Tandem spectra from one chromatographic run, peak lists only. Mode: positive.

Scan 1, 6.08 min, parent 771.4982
771.4882 999
664.2465 235
661.2235 276
644.0789 341
557.8488 206
552.3344 241
535.5133 200
529.8037 217
466.7579 259
463.2558 206
458.8072 229
422.1406 206
413.0911 212
412.2017 212
362.8259 253
349.6525 194
318.1946 206
301.1433 182
252.1899 182
241.8831 200
135.0968 264
86.9641 259

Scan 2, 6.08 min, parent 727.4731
727.4627 999
687.4601 194
686.4625 312
686.4317 298
685.4767 350
685.4249 672
562.7388 185
553.4575 194
525.7070 199
523.8924 199
506.1380 213
444.7964 213
435.2029 189
407.8532 208
404.1237 218
376.3240 185
355.1297 185
291.8563 199
224.0664 204
135.0043 260
113.0556 185
107.9676 223

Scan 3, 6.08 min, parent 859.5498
859.5495 999
846.7054 368
789.0279 245
769.5491 377
741.3184 289
685.4230 289
679.2260 315
676.9146 254
670.3698 280
655.5703 324
564.7567 228
554.1507 228
530.7708 456
477.4738 254
420.2902 219
399.1578 263
349.2135 359
305.8588 324
272.9847 386
271.1496 464
270.9104 403
121.0780 350

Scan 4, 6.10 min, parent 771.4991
768.5283 832
739.6451 906
685.3759 684
646.3591 925
626.6613 777
572.4736 832
517.8015 944
486.6723 777
463.2045 999
449.0292 740
419.2260 777
413.9290 703
412.1169 722
360.9443 722
331.1622 703
316.7727 832
273.1328 777
224.9014 684
216.8943 758
199.0851 684
152.9299 666
141.0271 758

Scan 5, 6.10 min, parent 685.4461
685.4359 626
683.4327 999
683.3613 166
597.3212 151
535.9280 151
491.2228 151
488.7513 155
469.5010 147
462.2412 202
449.2697 190
420.1883 182
405.1593 147
404.1599 210
397.1643 194
383.1812 155
347.1554 151
330.2208 159
271.1595 250
243.1167 159
141.0460 170
133.0665 222
96.1265 163

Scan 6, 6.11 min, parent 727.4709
727.4628 999
723.6779 56
723.6350 60
687.4517 66
686.4642 78
685.4372 229
682.4408 63
667.4102 70
641.3436 177
635.5561 67
572.3974 56
434.2734 64
406.6885 55
399.1699 56
375.1860 68
365.0928 55
363.2280 66
303.1222 55
278.7564 76
275.2321 71
199.0982 79
155.0687 72

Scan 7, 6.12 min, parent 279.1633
150.0272 103
149.0235 999
121.0292 145

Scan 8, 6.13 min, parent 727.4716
725.7769 236
723.4536 200
718.1530 215
686.4308 338
685.4362 999
675.3111 220
641.3544 338
617.2164 261
522.0360 292
419.2305 297
320.1506 220
288.9263 251
287.1449 364
279.0724 195
271.1604 210
260.1184 220
246.1177 266
243.1305 215
227.1257 210
218.0685 210
213.1037 241
200.0919 307

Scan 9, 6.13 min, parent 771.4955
771.4841 999
608.7656 114
585.7022 129
557.8306 129
531.1016 120
495.4183 129
491.3115 175
480.2137 111
463.3548 129
438.7647 114
401.8428 123
389.8961 120
377.3135 166
356.8311 126
304.8958 108
302.1530 111
301.1299 117
290.1319 151
280.0808 117
243.1115 117
234.1003 111
165.0489 129

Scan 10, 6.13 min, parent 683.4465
674.3907 516
598.3232 516
597.3264 999
566.5418 560
552.3210 790
551.3230 681
449.8018 703
405.1620 516
401.1410 505
365.1388 494
331.1657 922
305.8139 538
245.0853 461
243.1156 461
200.1060 461
172.0665 505
156.0703 472
155.0639 582
133.0644 714
113.0529 615
111.0480 560
56.0261 637

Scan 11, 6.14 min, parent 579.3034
576.3521 107
519.3746 107
495.2101 74
453.7444 76
435.6726 117
430.7596 68
419.1856 90
418.9086 72
412.2062 94
376.2356 86
334.8230 72
326.9921 78
302.1447 384
301.1397 999
300.9088 84
283.0095 111
278.8630 76
268.9096 80
245.0822 94
215.9546 74
182.9773 82
90.9321 70

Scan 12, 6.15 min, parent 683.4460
680.4774 509
634.6337 291
608.3806 400
604.9756 303
597.3177 430
552.3350 491
551.3359 690
510.2123 321
496.2576 339
495.2636 999
439.2038 600
355.0663 291
354.8976 297
347.1697 472
331.1766 309
259.1082 418
243.1221 509
228.0736 351
227.1261 297
215.0936 315
214.1229 345
200.0159 315

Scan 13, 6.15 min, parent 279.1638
245.1164 59
239.1517 49
230.8744 74
227.8903 69
201.0503 77
171.9882 70
168.9635 97
167.9147 74
167.0390 55
151.0236 69
150.0276 218
149.9420 59
149.0562 167
149.0237 999
148.1076 59
145.0786 77
122.0349 85
121.0293 338
100.0928 42
95.0564 110
61.9883 85
56.9175 77

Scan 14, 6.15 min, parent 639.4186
623.3275 489
611.2972 479
574.5188 469
554.3200 459
553.3138 999
452.1982 622
361.1352 602
301.1380 704
289.1462 459
288.1656 449
287.1518 500
257.1449 520
251.9026 530
240.9155 551
236.0655 816
216.0950 785
215.0931 469
200.0934 459
171.0639 673
156.0792 520
155.0664 479
127.0370 459

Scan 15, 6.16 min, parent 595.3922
565.9971 662
547.0155 610
510.2953 597
509.2719 999
470.2435 571
424.1635 571
409.1530 571
390.9107 610
387.2087 571
376.3167 558
361.1526 636
332.1661 675
319.2218 623
303.1329 571
297.0545 584
243.1154 623
235.0635 623
215.0927 636
199.1022 597
184.1017 558
171.0615 831
112.0549 921

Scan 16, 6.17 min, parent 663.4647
552.3231 445
551.3253 500
543.2604 183
496.2661 270
495.3426 191
495.2643 999
461.4371 246
440.2030 250
439.2009 682
408.1749 216
402.1458 191
399.8501 237
384.1429 216
383.1373 291
327.0765 529
307.1051 179
290.2876 200
251.0440 262
240.9030 279
165.0999 183
161.1399 183
102.9967 208

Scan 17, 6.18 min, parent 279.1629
262.1218 102
251.0598 86
249.1618 80
235.9674 105
231.1162 146
198.9055 141
194.9146 91
193.9100 124
183.0795 80
181.0975 105
177.8977 80
171.0992 132
150.0247 179
149.0233 999
133.0574 99
122.0370 157
121.0299 124
110.9703 119
98.0208 77
69.0846 116

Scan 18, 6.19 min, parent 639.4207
635.9374 524
523.3005 500
513.1066 550
500.5165 500
398.2121 674
372.1812 774
349.2620 849
347.1718 537
343.7935 500
303.1465 562
301.1227 699
287.1543 537
284.1287 587
274.8888 550
259.1176 662
254.1693 537
253.8489 487
250.1640 562
213.1064 712
200.0974 524
171.0614 999
156.0718 512

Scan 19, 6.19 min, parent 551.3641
549.0884 335
515.3904 278
477.8393 301
466.2433 278
465.2360 999
443.1526 267
425.2175 369
303.1292 318
243.1726 255
217.1025 272
215.0952 267
203.0275 278
201.0670 295
199.0961 284
188.0708 414
183.0956 306
177.9455 255
172.0638 295
115.9654 306
115.0131 272
79.0566 267
55.8951 272

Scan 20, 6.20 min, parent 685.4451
683.5046 184
683.4305 999
682.4112 204
617.6462 184
586.6751 209
582.7336 209
497.2805 209
495.0414 194
487.0632 248
419.2220 224
405.1648 189
358.3023 268
350.2669 214
324.8145 194
311.0812 199
291.2242 194
281.9188 199
225.0417 254
215.0925 179
157.0528 254
134.9627 214
133.0820 258

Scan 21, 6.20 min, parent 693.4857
691.4547 511
690.4449 440
658.4426 452
651.0429 428
643.1349 559
631.5534 428
622.3640 666
592.2998 452
525.2920 702
523.1730 511
481.3130 452
479.7293 523
426.8111 452
404.1878 428
385.1394 428
363.1976 452
316.7585 452
302.1493 428
301.1398 999
297.1709 488
274.0644 428
263.0861 523

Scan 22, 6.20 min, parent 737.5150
737.5165 999
735.4993 255
680.4976 105
570.3707 114
562.0215 164
513.4539 150
482.1517 146
456.9547 146
447.2849 100
443.2029 137
442.8384 146
442.2899 169
419.1690 105
353.2195 110
293.0817 160
292.2339 141
292.1862 201
272.0254 132
266.0482 128
249.1209 137
207.9173 137
158.9667 110

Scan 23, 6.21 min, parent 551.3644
465.2401 999
452.2403 277
451.2377 267
425.2148 418
303.1432 350
289.1325 267
243.1229 612
227.1276 262
218.0743 371
215.0888 272
199.0921 434
188.0655 262
186.0854 413
185.0777 267
184.1178 272
171.0621 915
155.0660 445
140.0857 272
128.0388 293
125.0611 293
111.0407 690
107.8973 282

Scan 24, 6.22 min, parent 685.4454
683.4257 999
623.2930 142
547.0897 145
542.7272 142
533.2178 152
499.2528 116
461.9889 165
420.2254 168
419.1895 175
407.1824 132
406.1670 123
343.8268 145
336.0986 129
330.9482 120
328.0688 116
321.8085 123
302.1355 142
291.2277 120
290.1622 152
251.0913 145
210.1821 149
201.9655 129

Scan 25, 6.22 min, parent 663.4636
608.4006 166
608.3820 178
607.3953 161
552.3290 131
551.3282 785
498.2859 149
496.2696 401
495.2611 999
440.2057 348
439.1948 562
408.8548 131
405.8381 170
384.1478 321
383.1443 660
373.7764 155
359.9355 131
353.7360 149
329.2487 131
327.0746 178
260.7959 134
120.9905 131
115.0643 134

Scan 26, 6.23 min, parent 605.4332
563.6365 525
547.9698 512
520.2592 474
513.9186 587
487.5070 500
485.4920 525
444.7840 450
438.2268 462
437.2308 462
422.8158 474
393.2079 462
370.0189 537
324.2337 599
315.1932 999
313.7654 474
313.2051 512
252.8795 575
192.2231 474
188.9589 624
171.0680 624
158.2073 599
156.0493 800

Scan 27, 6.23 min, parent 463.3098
417.8987 682
391.2242 782
385.2957 599
378.1886 799
365.1309 766
363.8656 999
337.1597 749
311.2990 616
263.1572 782
256.9788 782
247.0864 599
236.1693 633
216.9559 616
215.0984 999
205.0404 766
201.0755 782
186.0846 599
170.0127 733
164.0556 599
156.0786 766
101.0048 782
59.0666 766

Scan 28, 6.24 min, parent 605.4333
603.2732 412
602.0566 282
562.3381 282
543.2654 267
535.6428 252
510.0774 290
495.7949 343
458.4623 389
448.8229 412
444.9564 366
437.8146 259
437.2276 290
430.3218 267
425.8786 305
422.8242 252
357.2034 313
349.2697 503
315.1906 999
295.3623 252
247.7220 275
240.9402 374
218.9393 267

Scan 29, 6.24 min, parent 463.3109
461.5229 367
459.1743 359
378.2070 359
377.1920 999
337.1689 837
336.1645 487
291.0886 487
263.9813 418
261.7386 427
243.1231 367
234.1368 384
218.1067 359
218.0303 504
214.8475 376
203.1128 359
199.0909 359
182.8804 367
165.0642 572
156.0705 393
127.0387 393
126.9938 350
125.0567 367

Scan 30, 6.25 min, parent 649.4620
649.4532 999
512.2733 196
469.2082 228
433.9544 196
415.4694 215
411.7456 329
405.9747 202
377.1665 209
374.8664 234
371.1647 247
361.8337 202
342.8313 278
330.7747 196
329.1586 202
324.2195 259
309.1712 379
289.9623 196
250.1714 253
240.9248 373
204.0470 209
133.0712 228
132.0881 272

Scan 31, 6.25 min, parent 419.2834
401.1927 489
396.8513 422
385.1085 378
364.3557 511
343.8344 378
339.8418 455
318.9942 400
306.2839 411
296.3243 389
293.1321 999
281.8255 822
198.1208 489
194.1042 422
189.1424 477
177.0255 489
156.9507 566
151.1508 466
127.0387 733
125.1324 389
113.0219 489
112.0507 688
111.0501 344

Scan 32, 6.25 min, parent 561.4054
558.2584 592
554.9527 559
553.7625 576
535.9975 660
530.9089 660
501.6841 999
493.1395 508
492.6844 762
440.0746 474
434.0249 474
426.3552 678
422.3455 678
419.1734 610
371.1494 457
357.1169 965
320.8988 728
301.9005 508
280.9274 745
275.2289 626
274.9319 440
142.8887 474
126.8952 660

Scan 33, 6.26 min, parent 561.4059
558.2207 569
544.6022 638
514.9932 597
455.3949 624
450.7983 916
410.9342 611
403.0445 624
394.2050 999
393.2078 638
374.0383 694
331.2236 597
325.0945 680
313.1947 763
307.1622 597
292.8774 638
290.1148 583
214.2382 611
190.9230 555
158.8739 583
128.9503 638
123.1102 666
122.0679 555

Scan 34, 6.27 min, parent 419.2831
419.2791 999
353.1973 140
345.0085 121
340.2162 121
339.2074 114
334.6664 111
321.2126 134
293.1388 186
242.1434 137
237.8792 104
221.0559 118
215.0167 144
209.1102 121
201.2591 140
190.0412 215
168.0359 121
156.0618 131
139.8879 140
133.0666 121
127.0275 153
98.0938 150
97.9992 183

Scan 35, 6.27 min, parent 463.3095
457.1720 639
436.2751 950
418.9981 721
360.9748 770
319.0902 704
316.2417 999
312.9622 786
301.0227 623
299.3468 917
257.8858 606
251.8773 786
228.0014 606
225.0479 606
215.1656 704
215.0926 786
185.0859 688
184.8910 672
184.1800 590
163.1494 672
159.0647 606
142.0545 737
133.1011 623

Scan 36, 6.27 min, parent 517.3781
512.4805 607
497.0453 999
488.1270 678
454.0665 767
434.7300 732
400.8459 607
390.8476 553
378.9698 732
349.1841 660
348.9126 767
336.9239 642
294.0912 624
291.1633 642
279.2453 517
259.1402 660
245.9334 553
237.1430 749
234.9872 803
188.0245 749
162.9131 714
116.9680 785
52.0459 714

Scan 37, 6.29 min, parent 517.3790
517.3741 999
511.3554 56
505.7675 49
474.1970 54
461.3268 51
454.1943 53
372.0284 51
358.1825 52
350.1963 62
349.1867 111
340.0771 69
326.3665 64
321.9216 58
314.9869 54
299.6986 56
264.1271 46
246.9242 48
242.1221 61
225.9208 53
137.1335 51
135.0763 54
95.0099 56

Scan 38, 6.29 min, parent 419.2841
403.1050 593
394.3026 559
383.7548 576
363.2894 627
345.6529 695
342.2607 576
327.2232 779
311.8335 745
292.1290 525
290.1085 627
283.8844 745
265.0860 457
258.9868 779
225.1079 695
193.1628 745
147.1140 457
143.9686 610
141.0534 796
137.1312 593
137.1009 508
113.1448 999
108.0837 644

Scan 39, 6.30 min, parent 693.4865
691.5345 492
691.4333 999
650.7090 415
643.4743 415
598.4684 477
583.0663 477
542.3850 461
533.1176 569
472.2401 415
414.2578 584
413.2660 446
412.1703 384
376.3171 538
355.8059 523
331.1552 430
312.8535 400
309.1996 477
301.1371 507
288.9266 538
260.1058 584
207.1637 492
185.8912 630

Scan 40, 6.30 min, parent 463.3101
463.3062 999
437.1838 217
421.1606 210
418.2372 223
394.2038 237
339.2298 309
338.1346 270
320.1545 217
292.2753 230
285.1164 270
259.0060 289
231.0138 302
226.9870 250
210.0180 223
203.1499 296
179.0919 256
179.0280 223
161.1273 184
145.0668 263
136.0496 315
135.0046 315
105.0695 401

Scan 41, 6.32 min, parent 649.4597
649.4501 999
643.6215 150
626.4390 106
584.1006 106
543.0162 119
539.0627 104
452.9783 117
441.1786 114
428.3022 106
421.2061 132
418.8362 104
418.1481 106
401.9994 125
392.8618 153
392.2979 104
388.0011 119
383.2486 101
332.8746 99
315.0756 106
186.0869 99
174.9718 109
161.0290 130

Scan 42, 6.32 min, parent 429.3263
429.3204 999
427.3636 126
403.2253 142
386.1685 93
384.7306 112
371.2116 101
367.1695 123
363.2064 101
323.2320 93
311.2988 112
283.1809 134
282.1938 101
274.9061 109
264.8622 109
245.1513 98
223.1297 109
218.9929 145
187.1826 96
186.0977 109
177.0419 128
140.0743 104
109.0959 169

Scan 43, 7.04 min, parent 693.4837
693.4774 999
691.9645 274
691.4511 577
691.3679 222
646.4673 318
639.3469 222
610.4771 296
603.3284 215
521.9507 207
502.6755 333
496.2659 289
488.8320 222
382.7656 326
328.8958 385
323.9587 363
311.3139 252
250.9785 296
234.9085 326
220.9322 281
184.8942 266
162.0459 207
133.0876 333

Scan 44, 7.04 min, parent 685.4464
683.9407 677
683.6881 677
670.0830 725
666.6665 741
576.4056 661
568.6812 661
537.6862 822
495.3173 661
480.0095 999
478.6718 805
473.9719 773
468.5625 789
380.1687 805
327.2518 725
316.1538 693
280.1578 677
258.2284 725
247.2090 725
208.0011 789
184.8914 999
152.1093 999
142.0029 870

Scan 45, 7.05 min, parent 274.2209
261.1470 128
259.1886 490
258.1833 999
248.1330 117
245.1947 152
244.1703 327
240.9406 112
230.1586 128
228.1341 101
216.7805 131
198.1292 101
196.1061 101
195.7718 120
185.1195 210
184.1101 103
152.9770 125
135.0509 131
133.0829 103
126.0448 112
117.0715 103
116.0702 109
92.0650 150

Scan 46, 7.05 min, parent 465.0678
434.0381 432
413.0068 756
411.0141 468
409.0187 562
380.9868 405
379.0108 594
378.9850 742
377.9724 364
376.9830 396
346.0100 450
344.0225 909
343.0168 770
342.0173 828
326.9954 554
311.9352 423
309.9250 450
301.9689 999
299.9723 540
284.9517 400
263.9475 382
261.9516 572
259.9528 419

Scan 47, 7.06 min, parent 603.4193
596.9750 835
559.4403 690
554.2975 781
537.4463 799
513.2747 999
439.2867 872
431.2107 618
423.5045 781
422.2153 636
379.0325 763
344.1709 763
328.1129 781
315.2026 708
314.8282 781
314.1717 672
314.0800 927
311.2013 817
289.2448 872
287.8925 672
286.1189 763
283.7068 726
276.2308 999

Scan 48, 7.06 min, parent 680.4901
678.4708 233
677.4771 215
670.4386 233
663.4534 259
608.3972 222
607.3765 376
552.3148 387
551.3268 452
501.7831 182
497.2903 190
496.2727 405
495.2636 999
440.2122 251
439.1997 478
439.1157 160
383.1355 277
340.1434 241
327.0799 328
289.1670 171
135.9498 171
111.0817 164
109.0958 179

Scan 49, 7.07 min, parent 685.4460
661.6903 623
632.3397 584
608.3779 999
592.7462 558
561.1403 623
532.3776 558
502.3087 584
496.2738 908
446.2716 584
440.3212 649
438.1772 571
431.6856 558
335.2931 610
330.9486 558
247.1555 558
228.1308 571
222.1196 636
198.9646 558
184.0693 623
173.1334 792
136.9121 649
109.0978 558

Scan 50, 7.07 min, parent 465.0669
414.9870 373
413.0071 304
411.0084 732
388.9772 299
380.9901 359
378.9835 359
376.9872 543
355.0037 295
345.0107 313
344.0176 999
342.0147 700
301.9947 331
301.9696 368
299.9726 769
280.8986 511
278.8983 331
274.9617 378
261.9513 561
260.9391 424
259.9555 516
246.9406 295
185.0833 299

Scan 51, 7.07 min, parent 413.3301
413.3240 999
411.5075 52
396.4036 61
373.2537 81
371.2415 66
355.2765 85
353.2199 55
351.1544 50
301.1368 59
300.8537 50
288.3617 76
276.9553 92
252.0228 113
232.2131 78
217.1995 54
206.0392 61
188.1010 52
161.1247 94
124.0882 83
123.1257 50
120.0838 68
64.0644 72

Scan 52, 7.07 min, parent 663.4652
661.4753 208
607.3976 141
553.3375 213
552.3250 282
551.3257 802
497.2552 183
496.2729 487
495.2623 999
495.1749 125
440.2075 296
439.1982 683
384.1348 163
383.1445 731
363.1821 130
328.0836 219
327.0791 487
300.8848 122
236.1236 127
205.8764 130
147.1186 147
117.0477 141
72.0843 125

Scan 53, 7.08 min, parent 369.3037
367.3328 500
344.2184 306
328.0980 564
303.1330 467
290.1320 403
287.2643 805
268.1205 387
268.0879 500
258.2281 854
252.2503 660
236.9133 580
233.0935 854
208.1013 773
200.1230 870
198.1205 596
185.1131 548
183.0905 741
173.1334 741
171.1072 999
167.0082 741
148.1319 387
145.0787 548

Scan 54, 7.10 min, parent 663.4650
607.3924 118
553.3416 125
552.3394 274
552.3018 128
551.3298 479
551.2459 123
496.2645 360
495.2681 999
441.1988 156
440.2072 146
439.2071 753
385.1399 156
383.1373 520
369.1469 116
327.0766 495
323.9510 130
307.1075 207
279.1590 128
251.0506 156
230.9290 135
169.0929 146
159.0673 116

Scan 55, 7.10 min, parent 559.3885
557.6287 884
557.4689 961
557.3385 711
556.4966 615
553.1869 519
519.2796 865
499.4535 653
483.3724 941
458.1644 500
448.2078 711
409.8378 711
399.2181 519
302.1497 519
292.8402 557
250.1810 807
221.0708 615
210.1188 941
207.0318 596
170.9641 672
146.1041 653
133.0667 826
112.9246 999

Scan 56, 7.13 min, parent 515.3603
513.4218 587
512.4678 618
512.1480 777
501.2526 777
471.3324 587
469.3382 999
444.5079 603
395.0619 793
337.1948 666
331.2749 714
301.1648 634
257.8766 840
218.1923 571
201.9659 650
201.1493 555
193.1628 809
190.9013 682
183.0880 666
177.2006 983
163.1446 714
158.9570 571
123.1126 587

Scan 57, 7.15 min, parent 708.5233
664.4462 204
663.4957 213
663.4512 209
613.3468 242
606.1519 252
552.3198 213
551.3593 325
551.3180 824
528.2440 204
496.2803 320
496.2404 296
495.2550 999
439.2051 534
329.8564 238
323.8653 209
307.0337 204
301.1302 252
271.9735 209
255.1258 209
220.1331 233
212.1694 209
163.1421 247

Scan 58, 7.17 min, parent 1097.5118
439.0413 60
438.0482 86
437.0448 341
436.0513 169
435.0487 999
434.0552 172
433.0515 739
383.0043 48
381.0001 127
379.0057 85

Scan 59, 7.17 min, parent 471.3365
469.3609 678
469.2950 732
429.2785 910
412.9909 749
383.3144 696
370.3374 732
319.1866 553
313.2585 571
274.1375 999
273.1366 696
255.0876 500
253.2029 660
252.2411 553
224.1504 696
215.0871 803
213.1562 482
208.9666 553
184.8832 642
174.9163 517
147.0971 767
144.0881 696
143.0793 553

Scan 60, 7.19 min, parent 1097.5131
439.0443 46
438.0482 99
437.0453 489
436.0522 184
435.0497 999
434.0532 136
433.0518 657
382.9993 41
381.0016 79
379.0035 69

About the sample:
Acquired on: maXis
Study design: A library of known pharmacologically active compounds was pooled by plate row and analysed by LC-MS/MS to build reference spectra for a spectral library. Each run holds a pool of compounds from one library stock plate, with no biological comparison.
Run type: standard
Extract: methanol
Dose: 10 µM
Data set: NIH Pharmacologically Active Library
